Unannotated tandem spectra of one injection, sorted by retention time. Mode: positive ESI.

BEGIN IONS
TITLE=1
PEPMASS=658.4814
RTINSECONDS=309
115.0800 16
117.0912 100
175.1305 32
209.1225 12
225.1646 11
233.1736 53
234.1799 14
284.9785 10
346.6609 9
349.2722 24
357.2735 9
366.6660 9
398.9796 10
414.9851 9
433.2941 9
450.2571 9
458.6788 12
465.3389 9
599.0378 10
622.0287 15
634.0254 11
652.6485 11
END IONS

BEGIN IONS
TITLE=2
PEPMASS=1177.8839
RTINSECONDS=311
357.2786 100
358.2818 24
375.2891 12
785.5932 35
786.5956 17
787.6014 5
END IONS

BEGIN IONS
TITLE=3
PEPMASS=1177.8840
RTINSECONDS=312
357.2789 100
358.2816 30
359.2879 4
375.2871 11
785.5931 31
786.5974 16
787.6016 5
END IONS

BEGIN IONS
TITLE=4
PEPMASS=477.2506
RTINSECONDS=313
339.2904 10
357.2866 5
403.1537 4
413.2374 17
414.2413 9
431.2525 25
432.2492 11
438.3551 4
449.1548 4
449.2568 100
450.2629 17
452.7422 5
467.2676 10
468.2691 5
469.2621 5
475.2355 6
END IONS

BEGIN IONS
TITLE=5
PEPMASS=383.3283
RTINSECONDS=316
121.0995 32
123.1161 42
127.1136 54
133.0980 46
137.1352 32
147.1158 44
157.1079 34
187.1462 53
191.1766 55
213.0308 48
258.2306 36
269.2275 32
276.2340 44
303.1841 33
325.0898 41
343.8056 32
350.0093 34
352.0033 33
361.0259 37
365.3229 100
366.3330 44
367.3405 41
END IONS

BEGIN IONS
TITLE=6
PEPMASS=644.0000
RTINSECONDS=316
99.9845 9
136.0573 13
150.0254 10
161.0990 9
161.1346 8
162.1101 8
188.1177 9
250.9605 9
299.1268 8
403.0487 8
422.2485 8
433.1053 9
479.2145 8
479.8162 8
514.1378 10
593.1470 9
595.3004 8
607.0832 9
617.5115 9
622.4944 10
637.6101 9
644.0095 100
END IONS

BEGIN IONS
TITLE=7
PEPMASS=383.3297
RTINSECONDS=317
81.0682 6
97.1031 9
109.1112 7
113.0976 8
127.1147 9
132.0639 7
135.1156 9
161.1329 12
175.1441 6
189.1660 8
238.2542 6
273.2184 12
283.2515 6
295.2357 7
340.6541 6
355.3358 6
356.0891 5
365.3164 9
367.3351 6
381.1788 8
381.2469 13
383.3343 100
END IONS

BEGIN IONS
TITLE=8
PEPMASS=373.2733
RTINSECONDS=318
109.1021 14
119.0858 17
149.0613 16
180.9448 15
229.1615 17
268.2652 43
297.9928 19
331.9584 14
337.2455 24
341.1838 20
343.1331 16
348.9987 21
350.0059 19
355.2623 100
356.2622 19
357.2806 49
358.0055 23
358.2887 18
369.0288 15
371.1664 18
371.2948 32
373.2696 68
END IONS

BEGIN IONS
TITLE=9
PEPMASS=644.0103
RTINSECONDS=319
104.0533 9
123.0550 11
209.0730 9
310.9199 11
317.0779 9
339.0423 8
341.0297 9
374.1196 9
377.9115 10
467.8779 11
477.0150 9
502.9943 9
506.5517 9
560.0192 9
563.5073 10
571.6810 10
573.4719 10
576.0948 12
591.1008 9
598.2802 15
640.8392 9
644.0057 100
END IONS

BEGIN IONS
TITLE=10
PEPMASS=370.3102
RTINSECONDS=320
85.0283 69
97.0652 30
97.0979 31
100.0780 33
135.1167 38
140.0855 36
243.9434 29
247.9976 40
267.9450 32
275.0738 33
307.8561 37
308.0085 48
324.1942 31
337.2363 32
339.0123 49
339.3972 57
349.0024 100
351.0388 35
353.9583 29
356.2108 42
357.6873 33
368.2682 54
END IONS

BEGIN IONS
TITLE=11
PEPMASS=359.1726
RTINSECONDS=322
81.0711 14
85.0281 18
105.0227 7
109.1019 11
139.9903 7
179.1019 7
181.1077 7
183.0022 11
184.0139 7
195.1476 6
229.1985 6
238.8517 7
251.0232 6
288.2348 6
289.9830 6
323.2392 7
341.0471 8
341.2137 8
349.6543 7
357.1841 8
357.2900 11
359.1740 100
END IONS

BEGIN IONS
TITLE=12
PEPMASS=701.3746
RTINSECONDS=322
169.0539 5
184.0760 9
232.0974 5
250.9883 5
321.1802 5
357.2858 5
375.1209 6
386.9612 5
433.3762 7
453.0313 5
470.4112 5
537.0500 5
539.3220 11
549.2064 6
587.0284 5
589.3154 5
613.1305 6
643.9321 6
644.0143 32
662.5244 5
675.4399 5
701.3787 100
END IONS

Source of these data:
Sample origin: Homo sapiens
Acquired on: impact
Preparation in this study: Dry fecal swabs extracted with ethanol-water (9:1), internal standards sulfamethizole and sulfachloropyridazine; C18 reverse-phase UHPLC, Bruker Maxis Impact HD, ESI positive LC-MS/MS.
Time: day 12
Clinical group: healthy
Material: feces
Extract: ethanol-water (9:1)
Method: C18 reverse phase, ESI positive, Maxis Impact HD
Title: Malawi Legume Study
